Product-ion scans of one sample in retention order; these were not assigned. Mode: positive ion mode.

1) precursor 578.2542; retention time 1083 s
{"x": [560.2675,321.9209,518.3845,488.2494,561.3394,520.3777,268.0240,293.9431,570.0145,324.0032], "intensity": [100.0,42.5,11.1,10.3,5.3,3.8,2.9,2.8,2.8,2.6]}

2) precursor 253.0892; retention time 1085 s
{"x": [235.1788,210.9890,195.0625,217.2517,197.1542,193.0921,151.1377,209.9867,211.8950,169.0883], "intensity": [100.0,67.6,30.5,21.5,11.5,10.9,8.9,5.6,5.6,4.4]}

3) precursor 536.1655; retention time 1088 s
{"x": [299.0619,281.0514,149.0449,415.0367,344.9765,359.0290,167.0554,221.0843,223.0635,341.0177], "intensity": [100.0,74.4,60.0,39.5,28.0,15.9,12.6,12.2,10.4,8.2]}

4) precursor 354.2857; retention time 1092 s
{"x": [103.0577,175.0573,337.2610,336.1662,309.1811,267.0341], "intensity": [100.0,72.3,38.0,12.4,7.4,3.5]}

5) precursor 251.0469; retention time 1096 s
{"x": [233.1666,175.1499,191.1232,209.1709,151.1397,161.0434,123.1297,207.1494,193.1384,234.0777], "intensity": [100.0,20.3,12.1,9.7,7.7,7.3,7.0,6.9,6.6,6.5]}

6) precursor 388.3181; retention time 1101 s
{"x": [343.1894,388.3177,160.0284,100.1123,157.0270,178.0377,163.0750,252.8991,301.2958,121.1001], "intensity": [100.0,15.3,11.5,8.6,5.7,5.4,4.4,3.9,3.8,3.7]}

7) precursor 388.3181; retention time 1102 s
{"x": [343.1587,325.1470,371.2743,370.1933,347.2085,309.1308,328.0753,326.1626,163.0470,344.1526], "intensity": [100.0,47.2,22.2,16.4,11.4,7.3,7.2,6.2,6.1,5.4]}

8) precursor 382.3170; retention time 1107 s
{"x": [103.0393,175.0491,364.2365,337.1396,319.2654,365.3626,347.3757,338.3711,323.3027,283.2161], "intensity": [100.0,56.3,35.7,24.0,6.3,4.5,4.1,3.5,3.4,3.2]}

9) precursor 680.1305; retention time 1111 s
{"x": [662.4719,604.2945,518.3878,635.3280,661.5464,184.0251,495.4952,663.4437,619.4681,622.1531], "intensity": [100.0,65.8,62.3,48.0,28.2,20.3,20.1,19.4,18.2,13.6]}

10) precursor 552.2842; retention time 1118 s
{"x": [395.1021,451.1646,331.1310,387.1938,433.1544,377.0918,120.9663,389.3052,164.0083,339.0394], "intensity": [100.0,100.0,60.9,59.3,45.0,24.5,18.7,17.4,11.4,10.3]}

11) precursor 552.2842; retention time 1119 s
{"x": [451.1935,496.2638,509.3186,534.3834,411.3462,507.3253,535.3285,489.4864,454.4429], "intensity": [100.0,49.7,17.2,9.8,8.8,5.5,2.4,2.2,2.0]}

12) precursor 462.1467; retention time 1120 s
{"x": [445.1514,444.5251,399.2549,417.2291,443.3346,381.2156,402.3188,445.9648,308.3139,100.1347], "intensity": [100.0,45.7,14.3,9.8,5.2,4.4,4.0,3.7,3.6,3.0]}

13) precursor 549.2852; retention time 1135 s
{"x": [531.3597,491.2701,532.4213,504.2924,493.2450,514.3410,530.6770,540.8367,489.4491,486.1436], "intensity": [100.0,37.2,31.8,29.6,21.9,16.8,16.3,15.6,14.6,14.1]}

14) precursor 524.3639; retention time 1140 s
{"x": [506.3815,505.3912,184.0409,479.2276,185.0245,339.2892,186.0291,461.3496,507.3378,504.4195], "intensity": [100.0,42.0,23.3,10.0,7.3,6.1,3.7,3.4,3.3,3.2]}

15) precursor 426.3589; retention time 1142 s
{"x": [381.3274,367.2876,265.2144,408.2686,297.1836,269.1575,283.2455,409.3444,247.2095,311.2749], "intensity": [100.0,66.0,16.1,15.2,13.8,11.3,10.9,9.5,8.8,8.6]}

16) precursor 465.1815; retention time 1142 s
{"x": [259.0132,213.0522,195.0417,331.1308,409.1180,433.1542,147.0207,113.0000,117.0102,387.1938], "intensity": [100.0,99.7,27.3,13.4,11.4,10.9,9.4,8.6,8.3,6.4]}

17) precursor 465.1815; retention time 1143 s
{"x": [258.9803,409.0946,212.9918,433.1816,387.1924,447.3469,420.3671,448.1571,419.3402,446.4225], "intensity": [100.0,47.3,25.5,18.5,11.6,7.9,7.6,4.3,3.4,2.7]}

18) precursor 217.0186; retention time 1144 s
{"x": [176.0936,173.1721,157.1582,199.2074,155.1883,158.0479,159.1939,200.1000,111.0145,175.1726], "intensity": [100.0,85.3,68.6,47.7,40.7,20.1,14.5,14.0,12.0,10.8]}

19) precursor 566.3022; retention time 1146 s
{"x": [548.3985,463.2862,521.4594,503.3884,557.6162,425.3240,506.2942,485.3309,508.3549,468.4608], "intensity": [100.0,73.5,59.8,48.4,41.2,30.8,27.4,24.8,21.5,18.2]}

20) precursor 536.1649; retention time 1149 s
{"x": [299.0620,281.0515,149.0450,415.0370,344.9767,359.0287,221.0842,167.0555,223.0635,341.0184], "intensity": [100.0,70.9,54.5,43.1,21.5,14.1,12.0,11.9,8.4,7.9]}

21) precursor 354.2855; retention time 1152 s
{"x": [103.0559,175.0717,337.2252,336.3260,309.2057,266.9788], "intensity": [100.0,66.5,33.2,12.7,6.9,6.6]}

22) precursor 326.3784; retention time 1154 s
{"x": [250.9970,308.2186,285.2101,267.1603,281.2441,309.2422,174.9373,163.0694,268.0469,183.1320], "intensity": [100.0,35.6,32.5,29.2,22.7,17.4,15.8,8.2,6.4,5.8]}

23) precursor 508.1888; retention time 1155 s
{"x": [223.0637,367.2844,299.0616,281.0508,355.0704,297.0833,149.0450,225.0415,285.0099,117.0518], "intensity": [100.0,83.5,68.9,60.5,55.7,27.7,16.3,12.6,8.5,7.9]}

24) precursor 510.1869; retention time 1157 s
{"x": [464.9862,447.1043,373.0766,299.0487,148.9438,225.0045,223.0129,463.5313,372.0912,446.1266], "intensity": [100.0,61.9,26.1,10.0,5.8,5.4,5.1,5.0,4.8,4.5]}

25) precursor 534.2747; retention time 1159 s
{"x": [433.1393,478.2269,489.1274,434.0285], "intensity": [100.0,21.0,12.6,2.4]}

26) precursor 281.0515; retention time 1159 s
{"x": [281.0517,265.0202,266.9995,251.0028], "intensity": [100.0,12.7,3.0,0.5]}

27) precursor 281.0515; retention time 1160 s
{"x": [263.1764,221.0787,264.1736,245.2335,246.1479,207.1421,235.1187,262.3262,223.1402,109.1476], "intensity": [100.0,37.9,23.8,17.7,11.8,7.3,6.8,6.4,5.0,4.1]}

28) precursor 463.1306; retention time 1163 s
{"x": [419.2613,447.1582,446.4977,113.0349,307.1345,171.1756,445.5130,401.2954,334.2425,289.1265], "intensity": [100.0,94.2,52.7,30.0,23.3,15.3,14.7,10.2,9.6,7.3]}

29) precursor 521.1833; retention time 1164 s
{"x": [502.5459,503.4181,465.2486,476.3024,512.7706,475.3233,461.2766,489.3665,505.1721,504.4366], "intensity": [100.0,84.8,51.7,46.5,40.2,26.4,22.8,21.6,21.3,19.5]}

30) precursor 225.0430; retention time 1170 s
{"x": [209.0289,211.0075,105.0337,197.0961,207.1475,100.1283,219.1481,189.7825], "intensity": [100.0,65.0,30.5,18.9,12.0,9.9,9.4,8.8]}

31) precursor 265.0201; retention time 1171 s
{"x": [247.1543,229.1487,248.0402,205.1164,237.2104,149.0245,209.2102,246.0854,123.1346,207.1303], "intensity": [100.0,16.3,14.0,10.9,9.8,9.2,9.0,9.0,7.9,7.1]}

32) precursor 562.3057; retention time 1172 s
{"x": [544.3713,433.2964,499.3712,517.3948,506.3962,503.3428,432.3319,481.4206,545.4381,504.4631], "intensity": [100.0,88.3,70.1,70.0,53.9,42.2,37.8,31.4,30.4,29.8]}

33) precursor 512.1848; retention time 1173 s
{"x": [467.0836,449.1144,466.1358,375.1457,456.2289,225.0259,299.0968,373.1566,494.4305,455.1387], "intensity": [100.0,73.6,27.5,22.0,10.1,8.1,8.0,7.5,7.0,6.3]}

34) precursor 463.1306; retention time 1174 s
{"x": [446.1612,445.2777,444.3283,371.1883,420.3283,447.4306,403.2002,407.1013,167.0032,333.1387], "intensity": [100.0,60.2,16.2,13.1,11.9,9.5,5.6,5.4,4.9,4.8]}

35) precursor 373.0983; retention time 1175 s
{"x": [287.0069,357.0678,285.0096,286.0101,268.9964,301.0604,270.9754,283.0435,283.2652,267.9968], "intensity": [100.0,71.0,24.3,15.7,11.2,4.7,4.2,3.6,3.5,2.3]}

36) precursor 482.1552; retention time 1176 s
{"x": [465.4549,464.3532,437.3112,341.3131,419.3810,283.2384,421.3068,422.1282,426.1533,438.2272], "intensity": [100.0,78.0,30.6,15.1,15.0,11.8,3.6,3.4,3.3,3.2]}

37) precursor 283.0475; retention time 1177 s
{"x": [265.2238,267.0622,247.1996,266.2137,223.1279,241.1794,224.9593,213.2216,240.2758,181.1866], "intensity": [100.0,20.3,16.9,12.5,7.2,6.6,6.3,5.2,4.9,4.3]}

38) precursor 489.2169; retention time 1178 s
{"x": [489.2159,377.0917,433.1539,321.0288,147.0205,117.0100,361.0251,165.0303,400.9828,242.0415], "intensity": [100.0,83.3,56.6,47.2,11.9,5.0,4.4,3.3,3.0,1.8]}

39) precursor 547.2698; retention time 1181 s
{"x": [530.4418,184.0206,503.3167,363.3074,485.2620,443.3563,490.3882,433.2461,492.3061,529.5527], "intensity": [100.0,54.6,52.3,13.9,13.1,13.0,12.5,11.0,10.0,9.3]}

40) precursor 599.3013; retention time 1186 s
{"x": [554.4425,581.5253,553.4902,582.4545,539.4032,313.3214,541.0855,536.6113,265.1873,371.3702], "intensity": [100.0,66.3,52.8,44.3,43.6,43.5,30.0,19.9,18.8,17.9]}

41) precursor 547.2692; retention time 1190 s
{"x": [529.5189,528.8378,530.4569,434.1891,433.0816,502.3408,491.1976,488.9013,484.1140,442.3191], "intensity": [100.0,52.1,50.8,49.3,31.6,31.2,29.2,20.6,18.0,15.2]}

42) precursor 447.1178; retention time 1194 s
{"x": [361.0262,343.0159,149.0449,326.9849,151.0416,359.0298,360.0292,167.0558,341.0199,225.0432], "intensity": [100.0,58.0,48.5,19.5,17.9,17.3,16.7,11.3,10.6,9.4]}

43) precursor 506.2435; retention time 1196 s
{"x": [365.2817,461.2594,489.2520,488.2408,419.2589,443.3447,425.3266,448.3385,446.3300,490.0656], "intensity": [100.0,63.7,38.3,34.8,32.5,16.6,10.1,9.3,7.2,6.9]}

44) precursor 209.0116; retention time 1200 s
{"x": [95.0856,191.1082,163.1114,135.1168,192.9819,191.1790,191.1418,194.9766,121.1006,149.1328], "intensity": [100.0,99.6,99.3,97.3,95.0,92.9,91.0,77.8,76.1,60.2]}

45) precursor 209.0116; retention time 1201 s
{"x": [192.9843,191.1253,165.0409,149.1431,167.1447,167.9886,135.1036,139.1425,97.1135,153.1361], "intensity": [100.0,84.9,14.0,12.3,11.8,8.8,8.8,8.7,7.3,6.1]}

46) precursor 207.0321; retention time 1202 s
{"x": [189.1242,203.9686,193.0355,165.1890,161.1221,166.0471,151.0739,147.0756,145.1060,162.9331], "intensity": [100.0,41.9,32.8,26.6,22.7,16.6,15.5,15.5,14.1,9.9]}

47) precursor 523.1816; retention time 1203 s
{"x": [184.0732,104.1071,185.0772,105.1104,505.3457,504.3417,159.0655,258.1102], "intensity": [100.0,46.3,10.9,5.8,5.7,4.0,3.6,2.2]}

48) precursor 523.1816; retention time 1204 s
{"x": [504.3316,505.3288,183.9762,364.2905,365.1917,506.3076,184.9357,463.2859,465.1524], "intensity": [100.0,59.1,39.3,8.9,8.6,4.4,4.0,3.0,2.2]}

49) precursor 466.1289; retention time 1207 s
{"x": [133.0864,332.1344,100.1124,239.1497,434.1574,312.7319,213.0517,371.0851,446.1209,388.1995], "intensity": [100.0,98.2,89.1,82.5,68.0,51.1,51.0,50.9,48.8,47.3]}

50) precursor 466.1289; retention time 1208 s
{"x": [421.2921,448.2821,449.2189,447.4049,239.1127,434.2436,410.1431,403.1855,420.0577,307.2346], "intensity": [100.0,18.7,15.0,8.6,8.0,5.3,4.8,4.8,3.8,3.8]}

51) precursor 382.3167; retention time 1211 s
{"x": [103.0623,175.1370,364.2973,337.3774,365.3017,300.2355,322.1319,319.2192,284.3062,152.1329], "intensity": [100.0,77.2,36.5,29.0,13.6,8.0,6.5,6.1,4.0,3.2]}

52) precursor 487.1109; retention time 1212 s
{"x": [281.0271,235.0018,431.2040,442.3202,441.2357,217.0544,469.2885,281.9637,315.2345,427.1069], "intensity": [100.0,57.1,18.5,7.2,6.7,4.1,4.0,2.5,2.3,2.1]}

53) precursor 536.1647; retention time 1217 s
{"x": [299.0619,281.0513,149.0449,415.0368,344.9763,359.0289,221.0843,341.0183,167.0553,173.0808], "intensity": [100.0,75.6,55.5,42.5,23.0,16.2,12.9,11.8,11.7,11.6]}

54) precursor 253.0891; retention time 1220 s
{"x": [235.1356,210.9905,195.1233,207.2397,217.1241,193.0506,197.1486,97.0625,165.1707,123.0737], "intensity": [100.0,67.0,37.9,16.8,15.7,11.4,7.8,6.0,5.9,5.4]}

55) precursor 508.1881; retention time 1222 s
{"x": [462.9854,445.1273,371.0984,297.0176,223.0166,148.9879,166.9210,367.2621,490.4314,461.3732], "intensity": [100.0,63.6,37.0,16.0,13.8,8.5,5.8,3.8,2.9,2.5]}

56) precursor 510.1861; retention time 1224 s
{"x": [184.0733,104.1071,492.3446,327.2885,258.1118], "intensity": [100.0,56.5,13.7,2.6,2.4]}

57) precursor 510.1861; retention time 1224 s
{"x": [492.4082,465.2572,447.1606,184.0758,373.1289,464.4742,493.3775,149.0297,299.0891,446.1014], "intensity": [100.0,55.9,32.5,30.0,12.3,11.6,5.0,3.8,3.6,3.3]}

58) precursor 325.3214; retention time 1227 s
{"x": [307.2005,280.1714,308.2281,289.3168,279.1505,267.0236,281.2827,265.1652,266.1635,293.1702], "intensity": [100.0,20.3,18.7,12.6,10.4,9.0,8.8,8.6,7.3,7.1]}

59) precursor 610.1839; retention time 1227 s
{"x": [355.0699,285.0098,221.0842,299.0617,149.0448,239.0948,281.0513,400.9847,415.0370,418.9943], "intensity": [100.0,29.9,25.8,17.7,14.9,14.1,14.1,11.4,9.7,6.4]}

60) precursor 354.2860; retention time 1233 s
{"x": [103.0143,175.0280,337.1895,266.9091,336.2815,309.2019,284.9752], "intensity": [100.0,79.3,39.2,30.7,13.1,7.3,2.6]}

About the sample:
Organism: Mus musculus
Instrument: LTQ Orbitrap Velos Pro
Method: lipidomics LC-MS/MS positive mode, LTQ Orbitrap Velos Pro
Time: 7 days
Material: lung
Treatment: mock inoculation (PBS)
Dataset: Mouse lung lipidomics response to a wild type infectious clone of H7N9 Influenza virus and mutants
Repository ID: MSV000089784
